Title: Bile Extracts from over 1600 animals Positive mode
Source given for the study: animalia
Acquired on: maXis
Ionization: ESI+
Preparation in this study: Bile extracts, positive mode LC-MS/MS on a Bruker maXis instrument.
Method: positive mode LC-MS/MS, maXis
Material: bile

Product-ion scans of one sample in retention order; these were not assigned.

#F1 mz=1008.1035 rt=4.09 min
#peak_mz,I(rel)
1000.6119,58
999.6061,89
522.2874,157
517.2958,48
516.2967,158
501.3087,57
500.3014,187
499.2897,81
498.2876,282
484.2941,70
483.2957,144
482.2903,403
481.2766,59
480.2748,224
467.2877,79
466.2795,161
465.2850,339
464.2813,1000
463.2695,70
462.2664,226

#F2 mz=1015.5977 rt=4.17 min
#peak_mz,I(rel)
522.2856,98
516.2971,81
500.2947,46
499.2891,70
498.2867,234
483.2939,45
482.2874,151
481.2800,144
480.2758,442
466.2803,69
465.2849,261
464.2796,770
463.2691,323
462.2656,1000
338.2554,42
337.2521,166

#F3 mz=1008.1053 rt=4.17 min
#peak_mz,I(rel)
1000.6120,57
999.6036,107
523.2902,57
522.2856,236
516.2980,139
501.3026,53
500.3030,174
499.2891,67
498.2867,218
484.2932,61
483.2935,147
482.2925,458
481.2811,77
480.2776,223
467.2844,90
466.2815,155
465.2846,344
464.2808,1000
463.2692,67
462.2657,224

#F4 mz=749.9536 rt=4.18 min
#peak_mz,I(rel)
482.2904,118
466.2832,81
465.2842,308
464.2809,1000

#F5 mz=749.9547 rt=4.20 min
#peak_mz,I(rel)
482.2914,127
466.2826,92
465.2834,297
464.2809,1000

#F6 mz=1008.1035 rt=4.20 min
#peak_mz,I(rel)
1000.6103,67
999.6052,107
523.2903,75
522.2830,299
517.3012,42
516.2998,135
501.3079,53
500.3015,187
499.2901,62
498.2874,220
484.2895,59
483.2983,150
482.2915,457
481.2792,68
480.2763,187
467.2856,71
466.2837,172
465.2823,331
464.2808,1000
463.2688,57
462.2663,170

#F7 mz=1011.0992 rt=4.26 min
#peak_mz,I(rel)
1000.6100,71
999.6043,75
524.2864,44
523.2902,141
522.2858,486
516.2963,125
501.3056,46
500.3032,181
499.2931,51
498.2868,234
484.2898,41
483.2951,134
482.2907,422
481.2774,50
480.2779,236
466.2823,94
465.2857,291
464.2812,1000
463.2678,56
462.2663,243

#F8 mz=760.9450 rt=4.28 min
#peak_mz,I(rel)
523.2888,113
522.2838,377
505.2798,62
504.2772,146
500.2972,47
487.2700,53
486.2632,142
482.2913,126
480.2758,65
466.2803,88
465.2841,335
464.2809,1000
463.2706,53
462.2665,174

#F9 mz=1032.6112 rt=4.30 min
#peak_mz,I(rel)
501.3058,61
500.3030,144
483.2900,51
482.2921,209
466.2818,82
465.2842,328
464.2815,1000
399.3225,49

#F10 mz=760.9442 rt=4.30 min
#peak_mz,I(rel)
524.2864,62
523.2880,186
522.2844,546
505.2737,86
504.2752,230
500.2960,102
486.2638,125
482.2896,165
466.2775,115
465.2836,347
464.2818,1000
462.2670,83
397.2708,50
339.2663,76

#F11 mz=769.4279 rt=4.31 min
#peak_mz,I(rel)
501.3035,44
500.3020,104
483.2896,44
482.2946,175
466.2817,109
465.2849,300
464.2806,1000
339.2675,70

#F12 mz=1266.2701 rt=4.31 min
#peak_mz,I(rel)
1038.5616,80
1037.5629,142
1023.5987,50
1022.5906,61
1021.5954,69
1016.6002,49
1015.6086,48
1002.6093,60
1001.6027,96
1000.6109,246
999.6113,424
952.6597,64
523.2962,73
522.2839,224
502.3095,87
501.3050,351
500.3022,1000
484.2897,50
483.2917,140
482.2935,448
466.2863,67
465.2803,179
464.2827,546

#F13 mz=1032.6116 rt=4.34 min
#peak_mz,I(rel)
501.3054,80
500.3044,240
483.2981,84
482.2908,238
466.2816,94
465.2860,257
464.2815,1000
339.2612,46

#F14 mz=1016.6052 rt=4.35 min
#peak_mz,I(rel)
522.2856,101
501.3074,63
500.3015,170
498.2881,85
483.2949,61
482.2917,203
481.2780,42
480.2741,163
466.2813,91
465.2839,298
464.2815,1000
463.2684,120
462.2659,395
339.2669,42
337.2519,54

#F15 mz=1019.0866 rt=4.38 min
#peak_mz,I(rel)
1016.5994,43
1000.6144,62
999.6040,94
523.2837,68
522.2849,385
517.3043,53
516.2993,106
502.3054,90
501.3065,232
500.3014,773
499.2927,81
498.2868,200
484.2997,53
483.2942,167
482.2911,507
481.2800,73
480.2775,196
466.2807,101
465.2835,318
464.2812,1000
463.2678,114
462.2646,280

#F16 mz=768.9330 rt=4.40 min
#peak_mz,I(rel)
522.2931,45
500.2999,117
483.2954,63
482.2906,187
466.2846,117
465.2831,250
464.2809,1000
339.2677,75

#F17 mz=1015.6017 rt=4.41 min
#peak_mz,I(rel)
523.2916,68
522.2873,145
504.2761,41
501.3026,68
500.3028,199
498.2882,73
483.2908,64
482.2924,214
481.2808,41
480.2755,138
466.2809,96
465.2839,273
464.2805,1000
463.2703,94
462.2657,350
337.2513,46

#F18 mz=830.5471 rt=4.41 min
#peak_mz,I(rel)
500.3047,51
482.2916,105
466.2823,85
465.2841,283
464.2806,1000
339.2657,66

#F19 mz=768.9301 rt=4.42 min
#peak_mz,I(rel)
501.3038,51
500.3020,103
483.2941,54
482.2910,172
466.2866,102
465.2846,306
464.2810,1000
339.2667,49

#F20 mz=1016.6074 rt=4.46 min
#peak_mz,I(rel)
522.2844,119
501.3073,62
500.3017,227
498.2875,81
483.2944,68
482.2910,233
480.2767,124
466.2826,89
465.2839,288
464.2809,1000
463.2694,94
462.2647,324
337.2511,60

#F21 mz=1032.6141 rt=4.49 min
#peak_mz,I(rel)
501.3013,64
500.3020,236
483.2939,70
482.2912,221
466.2827,90
465.2836,294
464.2824,1000

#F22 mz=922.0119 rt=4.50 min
#peak_mz,I(rel)
922.0125,1000
791.0065,9
790.9653,15
790.0040,22
789.9534,11
785.4297,6
677.9896,15
676.0239,6
565.9684,11
545.0016,5
538.2514,6
525.7141,7
500.3058,17
483.2874,12
482.2871,37
466.2749,12
465.2786,42
464.2857,116
464.1448,7
427.3213,5
354.1650,7
342.1531,6
339.2719,25
309.2003,7
218.2007,6
109.1007,8

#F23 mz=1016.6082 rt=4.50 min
#peak_mz,I(rel)
522.2859,103
501.3051,64
500.3018,255
498.2876,73
483.2933,76
482.2922,242
480.2771,120
466.2822,93
465.2840,280
464.2805,1000
463.2690,90
462.2667,311
337.2523,46

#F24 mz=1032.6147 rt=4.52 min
#peak_mz,I(rel)
501.3092,72
500.3022,213
483.2967,64
482.2914,219
466.2855,91
465.2841,307
464.2809,1000

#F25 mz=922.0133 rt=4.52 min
#peak_mz,I(rel)
922.0106,1000
882.2692,7
790.9968,9
789.9962,18
789.9465,14
677.9684,15
677.9343,9
650.3023,6
565.9434,8
546.0045,6
521.3000,6
500.2964,11
482.2976,18
466.2832,13
465.2878,37
464.2834,125
464.2096,21
464.1529,7
421.2622,6
385.1989,5
366.2264,6
354.1717,8
349.1208,7
340.2447,7
339.2615,9
339.2402,7
278.2188,8
244.1712,7
230.1551,15
230.1208,6
229.1944,8
229.1507,10
225.1509,8
219.1007,9
201.1639,8
128.0136,6

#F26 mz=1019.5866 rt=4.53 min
#peak_mz,I(rel)
1016.6025,47
1015.5809,49
1001.6086,44
1000.6025,73
999.6036,108
523.2876,135
522.2862,509
517.3054,50
516.2986,115
504.2733,48
502.3031,87
501.3073,329
500.3029,962
499.2906,94
498.2879,183
484.2939,42
483.2979,157
482.2914,590
481.2782,78
480.2774,185
466.2812,100
465.2848,336
464.2813,1000
463.2679,110
462.2646,203

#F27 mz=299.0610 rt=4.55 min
#peak_mz,I(rel)
299.0595,1000
285.0197,93
284.0287,160
283.0294,400
282.9668,39
282.0512,45
281.0516,142
281.0115,34
268.9810,65
267.9971,57
266.9976,201
266.0156,16
265.0190,73
227.0261,19
226.0426,18
225.0466,72
95.0920,20

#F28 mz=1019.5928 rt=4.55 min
#peak_mz,I(rel)
1015.6011,48
1000.6100,57
999.6013,106
523.2880,139
522.2844,566
517.3027,44
516.2999,77
504.2711,47
502.3021,97
501.3038,292
500.3024,833
499.2917,96
498.2848,162
484.2971,42
483.2958,157
482.2904,452
481.2785,59
480.2765,190
466.2841,116
465.2850,342
464.2809,1000
463.2709,77
462.2650,200

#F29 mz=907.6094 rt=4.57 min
#peak_mz,I(rel)
500.3015,156
483.2946,51
482.2929,189
466.2799,85
465.2854,304
464.2810,1000
408.3091,188
390.2982,96
373.2921,102
372.2875,356
355.2825,135
354.2776,506
339.2630,46
337.2497,115

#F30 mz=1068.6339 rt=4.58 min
#peak_mz,I(rel)
501.3073,41
500.3048,117
483.2957,41
482.2937,170
466.2850,81
465.2838,315
464.2821,1000

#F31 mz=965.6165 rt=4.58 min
#peak_mz,I(rel)
522.2725,40
500.3076,110
483.3026,52
482.2972,171
466.2847,100
465.2841,239
464.2811,1000
448.3006,81
446.3239,55
431.2933,100
430.2906,218
428.3158,107
413.2798,106
412.2849,438
339.2628,74
337.2509,80

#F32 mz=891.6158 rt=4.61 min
#peak_mz,I(rel)
500.3034,81
483.2957,42
482.2927,136
466.2809,75
465.2847,283
464.2813,1000
339.2650,45

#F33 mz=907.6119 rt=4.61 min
#peak_mz,I(rel)
546.2512,43
501.3043,51
500.3062,156
500.2054,47
483.2429,40
482.2813,141
480.2417,74
466.2839,78
465.2844,257
464.2817,1000
464.1687,92
463.2635,67
462.2663,213
408.3082,67
373.2756,64
372.2891,122
366.1635,40
355.2873,120
354.2810,172
354.2364,48
339.2707,73
337.2458,87
302.1366,42
252.1118,62
239.1733,64
227.1490,43
163.1437,40

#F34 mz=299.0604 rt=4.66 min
#peak_mz,I(rel)
299.0602,1000
285.0234,76
284.0315,124
283.0293,549
282.0499,32
281.0496,125
268.9861,52
268.0002,52
266.9995,217
266.0198,23
265.0171,61
225.0399,42

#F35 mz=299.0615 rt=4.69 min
#peak_mz,I(rel)
299.0612,1000
286.0049,34
285.0193,172
284.0240,187
283.0304,520
282.9819,39
282.9520,38
282.0537,40
281.8686,26
281.0448,128
279.0735,42
269.9777,38
268.9807,116
268.0009,81
267.7680,29
266.9992,350
266.0146,73
265.0219,125
250.9644,34
248.9891,70
245.1293,127
229.0000,34
228.9706,23
227.0253,97
226.0358,70
225.0399,391
223.0497,26
207.0372,42
207.0165,41
197.0993,24
194.1061,25
183.1194,38
155.0889,31
145.0977,29
136.0657,24

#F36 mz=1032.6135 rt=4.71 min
#peak_mz,I(rel)
501.3060,75
500.3019,273
483.2974,75
482.2926,260
466.2856,78
465.2844,284
464.2811,1000

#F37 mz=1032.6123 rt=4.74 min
#peak_mz,I(rel)
501.3055,65
500.3022,212
483.2973,62
482.2924,240
466.2833,75
465.2854,316
464.2817,1000

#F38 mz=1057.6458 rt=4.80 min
#peak_mz,I(rel)
558.3458,64
541.3377,53
540.3344,160
524.3253,53
523.3263,190
522.3228,609
506.3131,93
505.3166,337
504.3123,1000
464.2818,123
379.2980,53

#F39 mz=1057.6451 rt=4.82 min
#peak_mz,I(rel)
558.3471,69
541.3376,57
540.3331,173
524.3249,59
523.3279,195
522.3243,605
506.3138,83
505.3158,324
504.3131,1000
464.2839,107
379.2955,51

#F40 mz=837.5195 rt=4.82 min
#peak_mz,I(rel)
580.3270,77
558.3425,71
541.3358,68
540.3354,201
524.3251,59
523.3279,198
522.3226,596
506.3159,101
505.3166,336
504.3123,1000
379.2984,55
